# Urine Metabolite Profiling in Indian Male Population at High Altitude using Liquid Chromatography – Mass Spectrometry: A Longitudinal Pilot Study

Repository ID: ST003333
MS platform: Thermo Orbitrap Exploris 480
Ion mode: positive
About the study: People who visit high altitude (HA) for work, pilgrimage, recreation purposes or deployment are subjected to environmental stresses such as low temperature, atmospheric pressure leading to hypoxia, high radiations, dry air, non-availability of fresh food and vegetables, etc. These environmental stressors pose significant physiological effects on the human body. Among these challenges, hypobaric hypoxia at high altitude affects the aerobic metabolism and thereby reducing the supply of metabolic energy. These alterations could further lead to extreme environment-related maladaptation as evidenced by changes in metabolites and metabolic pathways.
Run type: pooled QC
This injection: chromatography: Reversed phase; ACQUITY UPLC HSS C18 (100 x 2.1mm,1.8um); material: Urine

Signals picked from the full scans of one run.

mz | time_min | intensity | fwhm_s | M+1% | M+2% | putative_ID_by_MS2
371.1705 | 6.75 | 2.7e7 | 4 | 18 | - |
231.1592 | 6.75 | 2.5e7 | 4 | - | - |
472.1816 | 6.77 | 2.4e7 | 6 | 23 | - |
286.2011 | 6.78 | 4.9e9 | 4 | 16 | 1 | CAR 8:1, C15H27NO4 [M+H]+
541.3234 | 6.78 | 6.0e7 | 5 | 28 | - |
125.0961 | 6.78 | 2.7e7 | 5 | - | - |
101.0709 | 6.78 | 2.5e7 | 4 | - | - |
271.1651 | 6.80 | 3.8e9 | 5 | 14 | 1 | C13H23N2O4+
254.1388 | 6.80 | 1.1e8 | 5 | 13 | - |
130.0499 | 6.80 | 8.6e7 | 4 | 7 | - | C5H8NO3+
129.0659 | 6.80 | 5.4e7 | 5 | - | - |
147.0765 | 6.80 | 3.9e7 | 5 | - | - |
293.1472 | 6.80 | 3.8e7 | 5 | 15 | - |
253.1548 | 6.80 | 3.7e7 | 6 | 15 | - |
239.1391 | 6.80 | 2.6e7 | 6 | 12 | - |
330.1735 | 6.80 | 2.4e7 | 4 | 15 | - |
398.1999 | 6.82 | 2.8e7 | 4 | 20 | - |
395.2543 | 6.82 | 2.4e7 | 6 | 27 | - |
281.1497 | 6.83 | 1.2e8 | 5 | 16 | - | C14H21N2O4+
306.1702 | 6.83 | 7.4e7 | 5 | 19 | - | C17H24NO4+
372.2384 | 6.83 | 3.9e7 | 5 | 21 | - |
316.1942 | 6.83 | 3.3e7 | 4 | - | - |
297.1446 | 6.85 | 3.0e7 | 4 | - | - |
330.2275 | 6.86 | 8.2e8 | 5 | 18 | - | CAR 10:1;O, C17H31NO5 [M+H]+
458.2022 | 6.86 | 6.7e8 | 5 | 22 | 4 | C21H32NO10+
501.2082 | 6.86 | 2.0e8 | 5 | 24 | 4 |
400.2697 | 6.86 | 7.0e7 | 4 | 26 | - |
227.1279 | 6.86 | 3.8e7 | 5 | - | - |
416.3527 | 6.86 | 3.2e7 | 4 | 31 | - |
288.2171 | 6.88 | 1.5e8 | 4 | 14 | - |
298.2014 | 6.88 | 9.9e7 | 5 | 17 | - | CAR 9:2, C16H27NO4 [M+H]+
402.2854 | 6.88 | 9.4e7 | 4 | 22 | - |
365.1930 | 6.88 | 5.2e7 | 4 | - | - |
245.1385 | 6.88 | 2.6e7 | 5 | - | - |
207.1050 | 6.88 | 2.6e7 | 6 | 11 | - |
322.2014 | 6.90 | 4.2e7 | 4 | - | - |
492.1867 | 6.90 | 3.5e7 | 4 | - | - |
332.1892 | 6.90 | 3.4e7 | 4 | - | - |
447.2229 | 6.90 | 2.6e7 | 4 | - | - |
404.1919 | 6.91 | 2.8e7 | 7 | 21 | - |
388.1606 | 6.91 | 2.5e7 | 4 | - | - |
310.2010 | 6.93 | 6.5e9 | 6 | 18 | 1 | CAR 10:3, C17H27NO4 [M+H]+
308.1856 | 6.93 | 2.1e9 | 4 | 19 | 2 | C17H26NO4+
475.2475 | 6.93 | 9.4e7 | 5 | 25 | 4 |
318.2098 | 6.93 | 2.8e7 | 5 | 21 | - |
311.1997 | 6.93 | 2.6e7 | 12 | - | - |
472.2180 | 6.95 | 3.4e7 | 4 | 26 | - |
300.2169 | 6.96 | 1.5e9 | 4 | 17 | 1 | CAR 9:1, C16H29NO4 [M+H]+
471.2339 | 6.96 | 3.1e7 | 5 | 27 | - |
411.2017 | 6.98 | 2.1e8 | 4 | 22 | - | C21H31O8+
217.1587 | 6.98 | 1.8e8 | 4 | 14 | - | C15H21O+
330.2276 | 6.98 | 1.3e8 | 4 | 18 | - | CAR 10:1;O, C17H31NO5 [M+H]+
450.2337 | 6.98 | 6.2e7 | 6 | 17 | - |
420.1868 | 6.98 | 2.8e7 | 4 | 21 | - |
271.1653 | 7.00 | 1.6e8 | 5 | 14 | - | C13H23N2O4+
464.1917 | 7.00 | 7.4e7 | 5 | 24 | - |
458.2022 | 7.00 | 3.8e7 | 5 | 31 | 4 |
490.2648 | 7.00 | 2.3e7 | 7 | 21 | - |
358.2590 | 7.01 | 1.3e8 | 4 | 19 | - |
435.2227 | 7.03 | 1.1e8 | 5 | 24 | 4 | C20H35O10+
417.2122 | 7.03 | 5.6e7 | 5 | 25 | - | C20H33O9+
223.1693 | 7.03 | 4.0e7 | 5 | 11 | - |
399.2016 | 7.03 | 3.3e7 | 5 | 21 | - |
170.0600 | 7.03 | 2.9e7 | 4 | - | - |
259.1905 | 7.03 | 2.8e7 | 5 | - | - |
560.3065 | 7.03 | 2.7e7 | 5 | 30 | - |
272.1494 | 7.04 | 3.8e7 | 5 | 15 | - |
300.2170 | 7.06 | 5.7e8 | 5 | 16 | - | CAR 9:1, C16H29NO4 [M+H]+
452.2493 | 7.06 | 1.2e8 | 7 | 23 | 5 | C20H38NO10+
464.2070 | 7.06 | 4.4e7 | 5 | 29 | - |
324.2171 | 7.06 | 3.3e7 | 4 | 16 | - |
288.2171 | 7.08 | 3.0e7 | 4 | - | - |
541.2646 | 7.08 | 2.6e7 | 4 | 27 | - |
312.2169 | 7.09 | 5.2e8 | 6 | 18 | - | CAR 10:2, C17H29NO4 [M+H]+
336.2171 | 7.09 | 2.2e8 | 4 | 18 | 1 |
354.2277 | 7.09 | 3.7e7 | 9 | 21 | - |
326.1962 | 7.11 | 3.7e8 | 4 | 18 | - | CAR 10:3;O, C17H27NO5 [M+H]+
406.2075 | 7.11 | 8.1e7 | 4 | 16 | - | C18H32NO9+
344.2433 | 7.11 | 7.2e7 | 5 | 22 | - |
400.2697 | 7.11 | 7.0e7 | 4 | 24 | - | CAR 14:2;O2, C21H37NO6 [M+H]+
389.1809 | 7.11 | 4.3e7 | 4 | 19 | - |
449.2133 | 7.11 | 3.4e7 | 4 | - | - |
195.1380 | 7.11 | 3.3e7 | 4 | - | - |
302.2323 | 7.14 | 3.8e9 | 4 | 18 | 1 |
248.1680 | 7.14 | 2.0e8 | 5 | 12 | - | C12H26NO2S+
231.1414 | 7.14 | 8.9e7 | 5 | - | - | C12H23O2S+
448.2545 | 7.14 | 5.0e7 | 4 | 27 | - | C21H38NO9+
219.1744 | 7.14 | 4.8e7 | 5 | 15 | - |
413.2173 | 7.14 | 2.9e7 | 8 | 22 | - |
330.2277 | 7.16 | 3.5e7 | 5 | 20 | - |
297.1810 | 7.17 | 3.5e7 | 14 | - | - |
322.2014 | 7.17 | 3.4e7 | 5 | - | - |
285.1810 | 7.19 | 7.7e7 | 4 | 15 | - | C14H25N2O4+
311.1603 | 7.19 | 5.1e7 | 4 | 15 | 4 | C15H23N2O5+
346.2590 | 7.19 | 3.1e7 | 4 | - | - |
312.2169 | 7.21 | 9.7e8 | 4 | 18 | 1 | CAR 10:2, C17H29NO4 [M+H]+
356.2433 | 7.24 | 3.4e8 | 5 | 20 | - | CAR 12:2;O, C19H33NO5 [M+H]+
402.2853 | 7.24 | 6.6e7 | 5 | 22 | - |
290.1024 | 7.24 | 4.6e7 | 5 | - | - |
513.2995 | 7.24 | 3.3e7 | 4 | 30 | - |
314.2324 | 7.27 | 1.7e9 | 5 | 18 | 1 |
411.2016 | 7.27 | 1.5e8 | 5 | 22 | 3 | C21H31O8+
429.2122 | 7.27 | 8.2e7 | 5 | 25 | - |
486.2336 | 7.27 | 7.8e7 | 5 | 25 | - | C23H36NO10+
217.1588 | 7.27 | 4.1e7 | 6 | 16 | - |
235.1694 | 7.27 | 3.0e7 | 8 | 14 | - |
410.1635 | 7.27 | 2.8e7 | 4 | 28 | - |
338.2327 | 7.29 | 1.8e8 | 9 | 20 | 2 | CAR 12:3, C19H31NO4 [M+H]+
488.2493 | 7.29 | 4.8e7 | 5 | 26 | - |
342.1735 | 7.29 | 3.0e7 | 4 | - | - |
202.1438 | 7.29 | 2.7e7 | 5 | - | - |
338.1786 | 7.30 | 3.3e7 | 4 | 20 | - |
326.2327 | 7.32 | 3.8e7 | 4 | 18 | - |
358.2587 | 7.34 | 1.3e9 | 4 | 21 | 2 | CAR 12:1;O, C19H35NO5 [M+H]+
274.1836 | 7.34 | 1.8e8 | 5 | 14 | 4 | C14H28NO2S+
257.1571 | 7.34 | 4.4e7 | 4 | 15 | - | C14H25O2S+
500.2493 | 7.37 | 1.0e8 | 4 | 28 | 4 | C24H38NO10+
336.2172 | 7.37 | 4.5e7 | 4 | 20 | - |
316.2483 | 7.38 | 1.2e8 | 6 | 17 | - | CAR 10:0, C17H33NO4 [M+H]+
299.1966 | 7.43 | 8.8e7 | 4 | - | - | C15H27N2O4+
296.1494 | 7.43 | 3.0e7 | 4 | 20 | - | C15H22NO5+
514.2649 | 7.43 | 2.8e7 | 4 | 25 | - |
585.3272 | 7.43 | 2.7e7 | 5 | 38 | - | C30H49O11+
328.2483 | 7.45 | 1.7e8 | 4 | 19 | 2 |
409.1861 | 7.45 | 7.5e7 | 6 | 26 | 3 | C21H29O8+
553.2945 | 7.45 | 5.9e7 | 4 | 29 | - |
573.3383 | 7.45 | 4.0e7 | 5 | 32 | - |
340.2484 | 7.47 | 7.2e7 | 7 | 21 | - | CAR 12:2, C19H33NO4 [M+H]+
480.2807 | 7.47 | 5.3e7 | 8 | 25 | 5 | C22H42NO10+
233.1537 | 7.47 | 5.3e7 | 6 | 16 | - | C15H21O2+
413.2174 | 7.47 | 3.5e7 | 5 | 25 | - |
376.2121 | 7.47 | 2.9e7 | 4 | 20 | - |
426.2126 | 7.47 | 2.8e7 | 5 | 22 | - |
237.1486 | 7.48 | 3.0e7 | 5 | 13 | - |
476.2316 | 7.48 | 2.6e7 | 4 | 23 | - |
114.0662 | 7.50 | 1.0e8 | 29 | - | - | C4H8N3O+
224.1282 | 7.50 | 3.3e7 | 4 | - | - | C12H18NO3+
276.1993 | 7.50 | 2.3e7 | 3 | - | - |
444.2231 | 7.52 | 5.1e7 | 6 | 20 | - |
442.2075 | 7.52 | 4.1e7 | 5 | 21 | - |
330.2640 | 7.52 | 2.6e7 | 7 | - | - |
300.1993 | 7.53 | 4.0e7 | 4 | 14 | 18 |
484.2908 | 7.55 | 5.7e7 | 5 | 28 | - |
384.2747 | 7.55 | 4.0e7 | 5 | 24 | - |
227.1180 | 7.55 | 3.4e7 | 4 | 14 | - | C14H15N2O+
274.1439 | 7.55 | 2.7e7 | 7 | 17 | - |
209.1172 | 7.55 | 2.7e7 | 3 | - | - | C12H17O3+
462.1971 | 7.57 | 1.6e8 | 5 | 22 | 4 | C20H32NO11+
505.2031 | 7.57 | 2.7e7 | 5 | 27 | - |
251.1278 | 7.58 | 6.5e7 | 4 | 14 | - | C14H19O4+
411.2017 | 7.58 | 6.3e7 | 4 | 26 | - |
269.1385 | 7.58 | 5.2e7 | 4 | 15 | - | C14H21O5+
445.1708 | 7.58 | 3.8e7 | 5 | 22 | - | C20H29O11+
299.1966 | 7.58 | 2.4e7 | 5 | - | - |
555.3096 | 7.60 | 2.0e8 | 4 | 31 | 4 |
446.2388 | 7.60 | 2.8e7 | 6 | 21 | - |
386.1999 | 7.60 | 2.5e7 | 5 | 18 | - | C19H32NO5S+
274.2741 | 7.61 | 2.7e8 | 5 | 17 | - |
114.0662 | 7.63 | 1.1e8 | 7 | - | - |
342.2641 | 7.66 | 4.8e7 | 6 | 20 | - | CAR 12:1, C19H35NO4 [M+H]+
413.2173 | 7.66 | 3.4e7 | 5 | 24 | - |
411.2016 | 7.68 | 8.9e7 | 5 | 24 | 3 | C21H31O8+
235.1694 | 7.68 | 3.6e7 | 5 | 19 | - |
313.2123 | 7.68 | 3.1e7 | 5 | 17 | - | C16H29N2O4+
288.2896 | 7.73 | 5.8e8 | 5 | 19 | 1 |
508.3118 | 7.73 | 7.3e7 | 9 | 23 | 4 | C24H46NO10+
448.3061 | 7.73 | 6.2e7 | 4 | 28 | 4 | C26H42NO5+
203.1795 | 7.73 | 3.1e7 | 5 | 17 | - | C15H23+
432.2596 | 7.73 | 2.7e7 | 5 | 25 | - | C21H38NO8+
114.0662 | 7.75 | 1.1e8 | 10 | - | - |
302.2690 | 7.75 | 7.2e7 | 4 | 19 | - | C17H36NO3+
244.2636 | 7.81 | 4.2e7 | 4 | 16 | - | C15H34NO+
330.2640 | 7.88 | 1.1e8 | 4 | 19 | 2 | C18H36NO4+
214.0976 | 7.89 | 3.4e7 | 6 | 12 | - | C12H12N3O+
302.3053 | 7.97 | 1.5e8 | 4 | 19 | 2 | C18H40NO2+
217.1587 | 8.01 | 5.0e7 | 4 | 16 | - |
380.1891 | 8.02 | 7.1e7 | 5 | 21 | 4 | C20H30NO4S+
402.1712 | 8.02 | 2.8e7 | 5 | 21 | 5 | C20H29NNaO4S+
330.3003 | 8.09 | 7.6e7 | 4 | 20 | - | C19H40NO3+
316.3210 | 8.09 | 7.6e7 | 8 | 20 | 2 | C19H42NO2+
393.2863 | 8.11 | 3.6e7 | 4 | 21 | - | C21H37N4O3+
272.2949 | 8.16 | 2.9e7 | 4 | 19 | - |
358.2953 | 8.22 | 4.9e7 | 4 | 21 | - | C20H40NO4+
114.0661 | 8.25 | 1.2e8 | 8 | - | - |
528.2706 | 8.25 | 4.0e7 | 5 | 30 | 7 |
415.2117 | 8.27 | 4.2e7 | 5 | 24 | 4 |
460.2696 | 8.27 | 4.1e7 | 5 | 26 | 4 | C26H38NO6+
330.3366 | 8.30 | 9.5e7 | 4 | 20 | - | C20H44NO2+
114.0661 | 8.37 | 1.3e8 | 8 | - | - |
270.3156 | 8.68 | 3.9e7 | 4 | 17 | - | C18H40N+
114.0662 | 8.74 | 1.3e8 | 4 | - | - |
114.0661 | 8.90 | 1.4e8 | 25 | - | - |
114.0661 | 8.97 | 1.4e8 | 4 | - | - |
114.0661 | 9.05 | 1.4e8 | 3 | - | - |
114.0661 | 9.07 | 1.4e8 | 11 | - | - |
114.0661 | 9.16 | 1.4e8 | 4 | - | - |
114.0662 | 9.19 | 1.5e8 | 8 | - | - |
782.5680 | 9.34 | 2.7e8 | 68 | 49 | 13 |
895.6279 | 9.34 | 3.4e7 | 33 | 54 | 16 |
114.0661 | 9.37 | 1.5e8 | 10 | - | - |
530.3474 | 9.42 | 1.5e8 | 5 | 33 | 6 | C31H48NO6+
598.3483 | 9.42 | 1.1e8 | 5 | 34 | 7 |
502.3165 | 9.42 | 5.6e7 | 5 | 29 | 5 |
485.2899 | 9.42 | 4.5e7 | 5 | 32 | 6 | C29H41O6+
114.0661 | 9.52 | 1.5e8 | 12 | - | - |
526.5189 | 9.68 | 7.2e8 | 5 | 36 | 7 |
114.0662 | 9.75 | 1.3e8 | 4 | - | - |
114.0661 | 9.81 | 1.4e8 | 3 | - | - |
114.0661 | 9.88 | 1.5e8 | 11 | - | - |
554.5500 | 9.98 | 9.4e8 | 4 | 39 | 7 | C35H72NO3+
114.0662 | 10.09 | 1.1e8 | 7 | 0 | - |
114.0662 | 10.20 | 1.0e8 | 4 | - | - |
114.0661 | 10.23 | 1.3e8 | 7 | - | - |
114.0661 | 10.32 | 1.4e8 | 9 | - | - | C4H8N3O+
582.5813 | 10.38 | 3.2e8 | 6 | 41 | 8 | C37H76NO3+
114.0661 | 10.51 | 9.7e7 | 10 | - | - |
114.0662 | 10.61 | 9.6e7 | 4 | - | - |
114.0661 | 10.64 | 1.0e8 | 14 | - | - | C4H8N3O+
114.0661 | 10.72 | 8.4e7 | 12 | - | - | C4H8N3O+
114.0661 | 10.93 | 8.4e7 | 12 | - | - | C4H8N3O+
102.1277 | 10.98 | 2.4e7 | 13 | 8 | - |
124.0869 | 11.02 | 2.4e7 | 5 | 6 | - |
102.1278 | 11.03 | 2.4e7 | 4 | - | - |
102.1277 | 11.12 | 2.4e7 | 5 | 7 | - |
114.0661 | 11.13 | 8.0e7 | 13 | - | - | C4H8N3O+
102.1277 | 11.30 | 2.4e7 | 4 | - | - |
114.0661 | 11.35 | 7.6e7 | 16 | - | - | C4H8N3O+
102.1277 | 11.56 | 2.5e7 | 8 | - | - |
114.0661 | 11.64 | 6.6e7 | 15 | - | - | C4H8N3O+
102.1277 | 11.66 | 2.5e7 | 12 | - | - |
102.1277 | 11.75 | 2.4e7 | 5 | - | - |
114.0661 | 11.82 | 6.5e7 | 10 | - | - | C4H8N3O+
102.1277 | 11.82 | 2.5e7 | 9 | - | - |
102.1277 | 11.90 | 2.5e7 | 5 | - | - |
102.1277 | 11.95 | 2.5e7 | 8 | - | - |
114.0662 | 11.97 | 5.7e7 | 4 | 4 | - | C4H8N3O+
102.1277 | 12.03 | 2.5e7 | 5 | - | - |
102.1277 | 12.07 | 2.6e7 | 9 | - | - |
114.0661 | 12.16 | 6.0e7 | 13 | - | - | C4H8N3O+
102.1277 | 12.29 | 2.5e7 | 7 | - | - |
114.0661 | 12.31 | 5.4e7 | 12 | - | - | C4H8N3O+
102.1277 | 12.39 | 2.5e7 | 11 | - | - |
114.0662 | 12.49 | 5.3e7 | 6 | - | - | C4H8N3O+
102.1277 | 12.49 | 2.5e7 | 7 | - | - |
114.0661 | 12.52 | 4.9e7 | 7 | - | - | C4H8N3O+
102.1277 | 12.56 | 2.4e7 | 4 | - | - |
114.0662 | 12.64 | 4.7e7 | 7 | - | - | C4H8N3O+
102.1278 | 12.64 | 2.5e7 | 6 | - | - |
102.1277 | 12.69 | 2.5e7 | 10 | - | - |
114.0661 | 12.79 | 5.0e7 | 11 | - | - | C4H8N3O+
102.1277 | 12.79 | 2.5e7 | 7 | - | - |
102.1278 | 12.87 | 2.5e7 | 4 | - | - |
102.1277 | 12.90 | 2.5e7 | 9 | - | - |
114.0661 | 12.92 | 4.8e7 | 20 | - | - |
102.1277 | 12.95 | 2.3e7 | 5 | - | - |
102.1277 | 13.13 | 2.5e7 | 10 | - | - |
114.0661 | 13.15 | 4.1e7 | 3 | - | - |
102.1277 | 13.15 | 2.4e7 | 3 | - | - |
114.0662 | 13.18 | 4.4e7 | 4 | - | - |
114.0661 | 13.21 | 4.3e7 | 10 | - | - |
102.1277 | 13.26 | 2.4e7 | 6 | 0 | - |
114.0661 | 13.29 | 4.1e7 | 7 | - | - |
102.1277 | 13.33 | 2.5e7 | 13 | 0 | - |
114.0661 | 13.36 | 4.3e7 | 11 | - | - |
114.0662 | 13.44 | 3.8e7 | 4 | - | - |
102.1277 | 13.52 | 2.5e7 | 5 | - | - |
114.0661 | 13.57 | 4.2e7 | 8 | 5 | - |
102.1277 | 13.57 | 2.4e7 | 4 | 0 | - |
102.1277 | 13.64 | 2.5e7 | 6 | - | - |
114.0662 | 13.75 | 3.7e7 | 4 | - | - |
102.1277 | 13.79 | 2.5e7 | 20 | - | - |
114.0662 | 13.98 | 3.6e7 | 6 | - | - |
102.1277 | 14.05 | 3.2e7 | 12 | 7 | - |
101.0709 | 14.10 | 5.9e7 | 4 | 5 | - | C4H9N2O+
124.0869 | 14.10 | 5.0e7 | 6 | 5 | - | C6H10N3+
154.9902 | 14.11 | 4.6e7 | 6 | 5 | - |
110.0200 | 14.11 | 4.1e7 | 5 | - | - |
139.9879 | 14.11 | 4.0e7 | 4 | 4 | 42 |
141.9586 | 14.11 | 3.3e7 | 4 | 3 | 13 |
182.9851 | 14.11 | 3.0e7 | 4 | 3 | 41 |
201.9910 | 14.11 | 2.9e7 | 5 | 4 | 6 |
114.0661 | 14.16 | 1.3e8 | 4 | - | - |
114.0661 | 14.19 | 1.2e8 | 9 | - | - |
113.9636 | 14.19 | 2.9e7 | 6 | - | - |
114.0661 | 14.24 | 1.2e8 | 5 | - | - |
114.0661 | 14.50 | 1.1e8 | 7 | - | - |
114.0661 | 14.55 | 1.2e8 | 9 | - | - |
114.0661 | 14.81 | 1.4e8 | 4 | - | - |
114.0661 | 14.84 | 1.4e8 | 15 | - | - |
114.0661 | 15.08 | 1.4e8 | 4 | - | - |
114.0661 | 15.11 | 1.4e8 | 10 | - | - |
114.0661 | 15.18 | 1.3e8 | 4 | - | - |
114.0661 | 15.29 | 1.2e8 | 4 | - | - |
114.0661 | 15.32 | 1.3e8 | 7 | - | - |
114.0661 | 15.40 | 1.2e8 | 4 | - | - |
114.0661 | 15.44 | 1.3e8 | 7 | 4 | - |
114.0661 | 15.52 | 1.2e8 | 5 | - | - |
114.0661 | 15.58 | 1.2e8 | 5 | - | - |
114.0661 | 15.73 | 1.2e8 | 10 | - | - |
114.0661 | 15.80 | 1.2e8 | 10 | - | - |
114.0661 | 15.93 | 1.0e8 | 3 | - | - |
